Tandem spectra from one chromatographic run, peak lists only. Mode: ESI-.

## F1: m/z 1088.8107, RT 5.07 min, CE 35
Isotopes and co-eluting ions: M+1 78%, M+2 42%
mz,intensity
1042.774,100
1014.933,5
998.649,6
981.988,6
962.635,10
929.719,7
843.247,5
714.720,18
712.440,34

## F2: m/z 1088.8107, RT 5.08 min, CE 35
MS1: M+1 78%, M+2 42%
mz,intensity
1057.348,100
1044.424,25
1043.588,96
1042.321,68
1026.280,49
943.485,22
759.417,31
713.604,18

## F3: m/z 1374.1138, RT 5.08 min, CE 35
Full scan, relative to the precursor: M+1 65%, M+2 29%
mz,intensity
1043.011,100

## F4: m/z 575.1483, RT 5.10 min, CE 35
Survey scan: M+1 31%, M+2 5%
mz,intensity
556.916,20
552.660,9
546.878,17
545.859,5
531.347,100
529.831,34
528.840,40
501.538,3
487.431,8
484.818,41
468.471,35

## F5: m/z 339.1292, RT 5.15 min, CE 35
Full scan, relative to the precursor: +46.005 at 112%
mz,intensity
295.795,3
294.831,42
293.166,6
248.894,7
207.123,100
183.060,13
160.961,11

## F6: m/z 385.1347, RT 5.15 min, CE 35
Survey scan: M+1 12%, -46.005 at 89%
mz,intensity
339.181,100

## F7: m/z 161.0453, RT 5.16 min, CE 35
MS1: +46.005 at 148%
mz,intensity
142.957,21
132.928,21
130.913,100
128.986,6
116.847,3
114.952,6
113.045,5
100.982,5
99.051,7
96.971,45
88.901,45
87.010,5
84.962,27
80.949,6
74.961,4
72.900,20
70.985,7
58.924,11

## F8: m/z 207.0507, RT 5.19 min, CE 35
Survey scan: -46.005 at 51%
mz,intensity
163.019,20
160.974,100

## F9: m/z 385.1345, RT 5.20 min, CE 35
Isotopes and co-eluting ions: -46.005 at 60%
mz,intensity
341.998,5
341.028,3
339.173,100

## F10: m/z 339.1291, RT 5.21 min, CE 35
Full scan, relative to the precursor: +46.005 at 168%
mz,intensity
320.763,4
294.894,51
292.700,7
248.889,9
233.141,4
207.014,100
190.875,9
184.123,5
183.118,13
161.020,13
143.150,3
101.124,3

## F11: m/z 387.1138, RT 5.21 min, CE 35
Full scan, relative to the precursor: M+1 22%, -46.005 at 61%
mz,intensity
368.805,7
359.697,4
341.092,100

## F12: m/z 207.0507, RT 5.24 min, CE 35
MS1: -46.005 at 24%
mz,intensity
163.029,20
160.973,100

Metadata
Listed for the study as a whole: Petroselinum crispum, blank sample
Mass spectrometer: LTQ-FT (Thermo Fisher Scientific)
This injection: tissue: root; cultivar: Paramount; treatment: cultivation shelf grown, 15N labeled; organism: Petroselinum crispum
Title: LC-MS analysis of parsley
